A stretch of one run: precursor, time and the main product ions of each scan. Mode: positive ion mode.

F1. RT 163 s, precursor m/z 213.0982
53.8947:29 53.8998:32 53.9046:16 53.9066:17 53.9117:33 53.9149:21 53.9234:25 53.9259:17 53.9350:23 53.9465:19 92.0737:17 92.0800:19 92.0860:19 92.1121:27 143.0301:16 185.1025:100 192.1088:17 192.1485:16 192.2272:21

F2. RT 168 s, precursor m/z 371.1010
92.0829:4 92.0995:5 92.1092:8 92.1132:5 92.1212:4 92.1250:4 128.8314:4 143.0305:8 156.9758:4 192.1912:6 192.2038:7 192.2191:7 262.7424:6 307.6734:4 317.7112:5 317.8506:6 317.8730:4 317.9290:5 341.3283:5 341.3947:6 343.1724:7 355.0688:100

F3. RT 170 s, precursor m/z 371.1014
92.0729:6 92.0797:8 92.0853:8 92.0929:4 92.1009:10 92.1095:6 92.1305:10 143.0291:7 168.1626:5 170.9559:4 173.0651:10 192.0866:5 192.1114:10 192.1454:7 192.1885:8 192.2189:5 227.9797:3 239.2780:3 262.7510:6 279.1077:3 317.6794:5 317.8790:4 341.3893:26 343.1862:6 353.1917:13 355.0690:100

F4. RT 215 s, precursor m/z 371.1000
92.0798:6 92.0847:4 92.1057:12 92.1140:6 92.1185:5 92.1253:9 143.0316:8 166.0851:4 192.1408:6 192.1602:8 192.1988:6 192.2167:6 192.2380:6 234.8641:3 262.7651:6 269.3226:3 291.0426:15 294.2877:4 307.6744:4 317.7667:4 318.2737:3 323.0633:3 335.0326:9 341.2713:4 341.3815:29 343.2034:8 355.0689:100

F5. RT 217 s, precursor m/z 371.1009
92.0785:4 92.0835:6 92.0990:4 92.1038:7 92.1092:9 92.1211:13 92.1267:5 97.9153:3 140.1748:4 143.0332:10 156.9778:6 168.1636:5 173.0690:5 178.1216:4 191.7678:10 192.1206:4 192.1443:7 192.1580:11 192.1865:7 192.2091:4 192.2350:8 212.9068:3 262.7585:9 307.6813:6 317.7584:5 317.8857:3 341.3637:30 341.4188:3 343.1933:9 348.9286:5 355.0688:100

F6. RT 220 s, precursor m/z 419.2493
191.0888:6 192.0952:26 193.1015:11 210.1280:100 341.3614:5

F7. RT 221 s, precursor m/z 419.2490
150.0851:4 191.0893:8 192.0952:24 192.2316:3 193.1020:11 210.1281:100 262.7592:3 341.3419:10

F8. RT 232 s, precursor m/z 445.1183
128.8557:6 139.8152:5 143.0376:9 160.8170:5 170.9754:6 173.0854:6 192.1318:6 192.1625:11 192.1826:8 192.1999:10 192.2083:10 262.7567:14 317.7958:8 328.7294:6 341.0183:13 341.3633:6 341.4217:43 343.1902:14 348.9305:9 353.2587:10 359.0307:8 429.0876:100

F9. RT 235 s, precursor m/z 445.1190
127.0547:5 128.8442:6 143.0362:14 149.1768:5 168.1708:7 181.9023:6 191.7721:15 192.1073:8 192.1262:9 192.1485:13 192.1837:19 192.2330:10 239.0258:4 262.7635:12 279.1246:5 307.6893:7 317.7722:6 317.8943:7 341.0181:16 341.3196:7 341.3712:42 343.2013:12 348.0279:5 348.9272:8 353.2125:7 359.0307:9 376.1751:5 385.1436:6 429.0880:100 432.3036:6

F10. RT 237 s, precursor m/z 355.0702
92.0700:5 92.0771:10 92.0930:12 92.1018:13 92.1150:15 92.1238:18 127.0652:5 133.0563:6 143.0340:13 156.9675:5 156.9796:6 168.1670:6 170.9767:5 173.0695:8 191.7678:14 192.1046:7 192.1398:11 192.1806:13 192.2275:10 221.0481:5 221.2406:5 262.7644:8 266.9987:49 268.9774:15 270.8847:6 283.8658:5 285.0089:100 307.6817:8 317.7777:8 331.0064:5 341.2748:8 341.3253:9 341.3806:42 343.2061:13 353.2034:8

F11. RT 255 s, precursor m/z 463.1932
143.0325:6 168.1582:3 191.1033:34 192.0738:4 192.0957:4 192.1153:8 192.1541:9 192.1819:7 192.2142:5 192.2324:7 262.7503:7 279.1583:3 283.1099:3 287.1607:100 307.6813:4 310.9219:3 317.8421:4 341.3859:25 343.1819:9 348.9169:5

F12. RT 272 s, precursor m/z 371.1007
92.0733:8 92.0905:9 92.0986:12 92.1064:8 92.1164:12 92.1264:9 116.0518:4 128.8249:5 128.8313:5 142.0342:4 143.0295:13 184.2075:5 192.1149:6 192.1498:10 192.1831:8 192.2075:6 192.2176:7 192.2289:6 209.0398:5 242.9424:4 243.2842:4 262.7384:11 281.0475:6 316.1875:4 317.6615:7 317.7601:5 317.8286:7 317.9586:5 318.3656:5 341.2305:8 341.3377:35 341.3800:6 343.1659:9 348.9334:7 353.1996:6 355.0687:100

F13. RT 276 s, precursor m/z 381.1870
92.0875:7 92.0963:10 92.1027:9 92.1137:18 92.1239:21 92.1305:9 143.0300:14 156.9756:7 168.0175:7 187.0795:8 192.1558:14 192.2156:12 192.2337:18 235.0816:63 254.1561:10 262.7484:16 269.1849:29 307.6698:12 317.1886:65 317.7722:11 318.1547:100 329.8616:7 341.3951:52 343.1793:11 343.2653:8 353.1904:9

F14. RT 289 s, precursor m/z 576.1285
170.9758:6 192.0733:10 192.1012:15 192.1331:14 192.1755:13 192.2062:11 192.2458:11 248.8533:6 262.7569:12 283.8538:5 307.6646:11 317.6739:9 317.8070:6 317.9102:7 340.9350:5 341.2688:6 341.3759:46 341.4161:13 343.1920:14 397.0695:100 467.1237:29 467.2916:8 474.9283:12 572.1031:33

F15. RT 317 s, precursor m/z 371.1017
92.0244:7 92.0289:7 92.0368:10 92.0526:16 92.0633:14 92.0767:13 92.0845:17 92.0994:10 92.1110:15 143.0298:13 192.0362:10 192.0521:11 192.0737:7 192.0911:16 192.1495:15 192.1871:10 192.2106:13 192.2360:9 262.7635:15 307.6746:10 317.7381:8 317.9058:7 341.2523:7 341.3517:49 343.2006:15 354.8156:7 355.0688:100

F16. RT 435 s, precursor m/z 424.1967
111.1530:6 126.8898:5 143.0290:13 156.9754:8 192.1518:11 192.1649:12 192.1904:14 192.2377:16 213.1487:10 231.1406:99 248.1669:100 255.8194:6 262.7560:13 307.6679:10 317.7854:7 317.9572:9 343.1897:17 348.9199:9

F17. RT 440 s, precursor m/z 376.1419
92.0755:7 92.0830:14 92.0895:8 92.0937:10 92.1004:16 92.1072:16 92.1135:10 92.1250:15 143.0326:16 168.1583:9 170.9653:9 192.1278:13 192.1564:17 192.1908:13 192.2020:9 192.2397:13 262.7410:13 291.3271:8 307.6748:12 317.7785:12 341.1082:18 341.3330:8 343.1813:14 353.1847:8 359.1151:100

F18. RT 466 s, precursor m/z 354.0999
85.8748:7 86.1082:7 92.0812:9 92.0883:13 92.0947:8 92.1052:6 92.1155:21 92.1209:16 92.1289:6 101.9517:6 143.0301:17 156.9767:10 168.1682:7 173.0638:6 192.1674:15 192.1890:8 192.2112:11 192.2391:13 213.2255:5 258.8733:5 262.7678:14 266.9984:35 268.9770:15 271.7123:6 275.1466:100 283.9867:6 285.0088:88 307.6708:10 317.7616:6 317.8187:10 317.8875:6 337.2507:9 341.3159:5 341.3667:9 343.2060:13 348.9255:9

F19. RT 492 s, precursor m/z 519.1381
143.0435:4 143.0499:4 165.1185:5 173.0521:8 192.1508:8 192.1694:13 192.2056:10 252.9504:4 262.7520:7 262.7699:5 281.0516:9 283.1899:12 299.0619:7 311.7037:4 317.6545:4 317.7839:7 317.9814:5 341.3293:7 341.3813:33 342.2628:100 343.1899:7 343.2661:16 348.9384:6 353.1262:5 353.1615:10 439.4728:4 462.3366:4 467.1117:17 467.2640:5 474.9378:9 480.6918:16 480.7900:4 480.8858:4 503.1095:5

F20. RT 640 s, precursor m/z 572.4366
156.9821:7 191.7682:16 192.2449:9 211.0863:7 227.2502:8 230.0112:7 258.0318:7 259.7646:6 262.7307:8 262.7577:11 299.1028:7 307.6825:15 317.7988:7 317.9619:10 318.0834:7 318.1454:8 341.3198:8 341.4226:9 343.1675:6 343.1890:9 343.2713:8 343.3077:6 348.9391:11 353.2047:8 467.0586:13 467.1186:30 467.2541:10 474.9362:11 515.6508:8 550.8310:7 555.4088:100

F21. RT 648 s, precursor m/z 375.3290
92.1116:8 92.1281:11 128.8304:6 128.8596:5 143.0231:12 169.8458:5 173.0583:14 189.2393:6 192.1941:7 192.2157:11 192.2369:10 211.2047:29 247.0363:5 262.7574:11 313.2363:100 317.6803:5 317.8485:9 317.9038:6 341.3176:6 341.3775:7 343.1947:14 353.1790:19

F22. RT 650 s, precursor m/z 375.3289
92.1240:5 117.8903:4 128.8545:5 128.8838:4 143.0311:12 168.1640:6 192.2365:9 211.2056:21 262.7530:11 307.6753:6 313.2368:100 317.7303:4 317.9004:7 317.9552:6 343.1879:10 348.9341:5 351.3531:4

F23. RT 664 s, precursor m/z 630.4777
243.2290:3 262.7541:5 265.1636:3 287.2585:5 307.6723:3 343.1901:6 459.2800:10 467.1169:11 525.3948:4 572.1196:11 613.4506:100

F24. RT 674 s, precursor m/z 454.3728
128.8519:7 128.8662:5 128.8964:6 128.9380:4 143.0390:15 156.9829:5 156.9868:5 168.1660:7 170.9757:5 191.7756:14 192.2471:6 262.7614:11 301.1404:5 307.6920:9 317.8303:6 317.9934:10 318.0401:5 318.1105:6 341.3381:9 343.1967:12 348.9302:8 353.2184:7 437.3462:100

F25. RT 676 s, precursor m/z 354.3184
94.9656:8 128.8421:9 128.8675:8 143.0376:19 191.7723:19 262.7531:17 274.1447:12 285.0096:9 295.2776:9 307.6874:12 313.2910:28 317.8792:10 318.0399:9 331.3019:100 343.1858:16 348.9387:10

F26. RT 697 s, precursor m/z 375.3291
90.9626:4 92.1083:5 94.9073:5 94.9688:5 95.0863:5 102.0134:4 128.8322:6 128.8779:6 128.9080:5 143.0408:14 166.7949:5 168.1652:7 172.0314:5 191.7776:14 192.2406:7 211.2052:21 262.7566:9 307.6931:6 313.2365:100 317.8042:5 317.9541:8 318.0719:6 318.1426:6 341.3553:6 343.1956:13 348.9270:6 353.9154:6 355.9085:5 365.1952:6

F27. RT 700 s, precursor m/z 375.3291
92.1229:7 92.1270:6 99.9366:6 117.1049:7 128.8632:7 130.0583:6 143.0325:12 150.8098:5 155.0616:7 168.1610:8 192.2472:10 211.2051:24 239.0943:5 262.7510:13 307.6770:9 313.2365:100 317.9341:8 318.1091:6 318.2090:6 338.2666:7 342.4060:6 343.1856:16 348.9472:8 353.1984:9

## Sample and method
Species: Homo sapiens
Instrument: LTQ Orbitrap
Time: 360 min
Material: urine
Method: positive ionization, DDA, LTQ Orbitrap
Treatment: bilberry (Vaccinium myrtillus) supplement
Title: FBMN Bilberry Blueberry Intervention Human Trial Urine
